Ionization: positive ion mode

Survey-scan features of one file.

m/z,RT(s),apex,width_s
672.651,991,9.4e1,5
567.560,991,9.0e1,7
498.493,992,6.1e1,6
487.365,992,4.1e1,7
747.663,992,2.4e1,5
430.923,992,9.0e1,3
642.585,992,7.7e1,6
566.886,992,5.9e1,7
544.492,992,5.5e1,5
557.459,992,3.3e1,8
624.215,992,2.0e1,4
539.526,993,7.4e1,6
541.571,993,4.1e1,5
384.350,993,2.0e1,4
265.971,994,8.3e1,9
597.609,994,5.6e1,4
634.892,994,4.3e1,3
603.558,994,7.8e1,5
589.539,994,7.4e1,5
716.684,994,4.7e1,7
103.958,994,2.2e1,6
605.574,995,9.3e1,3
565.555,995,8.7e1,3
600.557,995,7.2e1,5
541.414,995,2.7e1,9
485.472,995,2.0e1,4
563.523,995,6.8e1,6
413.278,995,6.8e1,2
706.721,995,6.6e1,5
542.450,995,2.1e1,4
640.632,996,8.7e1,6
629.569,996,6.9e1,5
469.940,996,4.6e1,5
617.413,996,2.1e1,4
115.088,997,6.8e1,4
704.710,998,6.5e1,4
527.540,998,4.5e1,10
484.470,998,3.9e1,5
537.908,998,3.5e1,4
690.681,998,8.4e1,6
129.990,998,4.6e1,13
509.477,998,4.4e1,3
633.610,999,7.4e1,6
279.161,999,3.6e1,3
530.863,999,3.5e1,3
643.591,1000,5.0e1,3
422.335,1000,3.3e1,4
385.302,1000,2.2e1,5
805.677,1000,2.1e1,3
520.491,1000,7.1e1,6
677.658,1000,4.6e1,6
533.479,1000,4.4e1,5
605.906,1000,3.9e1,6
519.429,1000,2.1e1,3
136.029,1000,1.8e1,3
561.518,1001,6.0e1,6
103.958,1001,2.7e1,6
399.302,1002,5.4e1,3
371.318,1002,5.2e1,5
605.578,1002,9.8e1,4
692.684,1002,8.1e1,7
631.582,1002,7.4e1,5
549.529,1002,5.8e1,4
678.671,1003,8.6e1,2
600.540,1003,8.2e1,4
637.634,1003,7.5e1,8
657.614,1003,5.4e1,5
512.508,1003,8.4e1,4
629.569,1003,7.0e1,5
184.991,1003,2.2e1,3
609.602,1004,9.9e1,5
541.518,1004,3.1e1,5
597.492,1004,2.7e1,4
742.707,1005,3.7e1,6
500.513,1005,3.3e1,5
589.535,1005,9.6e1,5
539.533,1005,7.1e1,6
566.899,1006,7.1e1,4
659.625,1006,6.9e1,8
613.546,1006,6.7e1,5
518.469,1006,5.1e1,6
362.933,1006,8.0e1,14
313.232,1006,2.6e1,3
577.544,1007,8.3e1,4
670.635,1007,7.2e1,4
146.982,1007,4.5e1,8
494.470,1007,6.0e1,4
506.460,1008,4.3e1,4
111.018,1008,3.5e1,5
737.586,1008,3.3e1,4
415.282,1008,2.5e1,4
631.615,1008,7.8e1,3
510.506,1009,9.6e1,16
583.593,1009,7.3e1,5
533.471,1009,4.8e1,7
495.468,1009,4.0e1,6
498.491,1009,6.7e1,5
586.536,1010,7.7e1,4
721.672,1010,5.0e1,5
702.693,1010,6.6e1,4
709.709,1010,3.5e1,5
555.422,1010,2.6e1,4
690.687,1011,9.1e1,5
642.594,1011,8.8e1,4
700.681,1011,7.6e1,3
555.558,1011,6.3e1,4
603.558,1011,7.8e1,4
520.490,1011,7.3e1,8
686.635,1011,6.5e1,6
512.497,1012,6.2e1,4
685.448,1012,3.6e1,6
584.580,1012,7.9e1,4
484.475,1012,4.1e1,4
551.533,1013,8.9e1,13
619.596,1013,8.7e1,3
649.628,1013,8.2e1,11
553.551,1013,7.8e1,7
732.718,1013,6.2e1,4
693.681,1013,5.3e1,3
714.666,1013,4.8e1,3
129.991,1013,4.5e1,12
692.661,1013,8.7e1,4
677.690,1013,6.3e1,4
528.536,1013,5.2e1,3
471.323,1013,1.7e1,6
549.495,1014,6.1e1,5
556.460,1014,3.5e1,6
512.516,1014,8.3e1,5
561.513,1014,7.4e1,10
566.897,1014,7.2e1,4
492.470,1015,4.1e1,5
326.871,1015,2.8e1,3
658.626,1016,8.6e1,3
703.662,1016,4.5e1,4
443.342,1016,4.4e1,4
661.626,1016,7.2e1,4
673.898,1017,4.1e1,4
492.451,1017,4.2e1,4
575.514,1018,7.7e1,5
566.890,1018,7.7e1,6
527.510,1018,4.2e1,7
385.293,1018,2.2e1,4
498.910,1018,8.1e1,3
600.551,1018,7.7e1,5
974.805,1018,3.0e1,5
667.652,1019,5.6e1,3
672.642,1020,9.5e1,5
360.325,1020,8.6e1,3
704.686,1020,6.8e1,5
563.534,1020,9.4e1,16
626.628,1020,5.8e1,5
186.147,1020,2.1e1,4
558.490,1021,5.6e1,4
702.692,1022,7.6e1,8
516.445,1022,3.4e1,3
496.485,1022,9.2e1,15
617.587,1022,8.5e1,3
391.285,1022,3.3e1,5
792.602,1023,7.5e1,5
146.983,1023,4.0e1,5
532.473,1024,8.2e1,6
558.502,1024,8.2e1,5
628.572,1024,9.3e1,5
709.609,1024,5.4e1,5
529.419,1024,3.3e1,3
770.839,1025,6.9e1,8
399.303,1025,6.4e1,6
654.622,1025,9.5e1,6
492.456,1025,6.0e1,5
613.610,1025,4.7e1,4
768.730,1025,3.2e1,5
1042.813,1025,2.6e1,4
589.543,1026,9.7e1,5
532.486,1026,8.2e1,3
539.543,1026,7.6e1,5
518.466,1026,6.4e1,7
809.872,1027,4.1e1,5
689.684,1027,6.7e1,4
498.499,1027,6.5e1,6
741.877,1027,5.7e1,6
778.529,1027,4.9e1,2
443.339,1028,7.4e1,8
611.612,1028,7.0e1,4
626.541,1028,6.4e1,4
129.991,1028,5.7e1,12
673.900,1028,4.5e1,3
1075.680,1028,2.5e1,6
656.608,1029,9.8e1,7
766.507,1029,4.6e1,5
406.320,1029,3.8e1,4
508.482,1029,8.9e1,4
706.673,1029,8.6e1,5
714.700,1029,6.9e1,5
838.831,1029,6.8e1,4
802.807,1029,5.7e1,5
631.581,1030,9.9e1,12
494.464,1030,8.1e1,5
906.830,1030,5.6e1,8
541.549,1031,7.2e1,5
519.454,1031,4.4e1,3
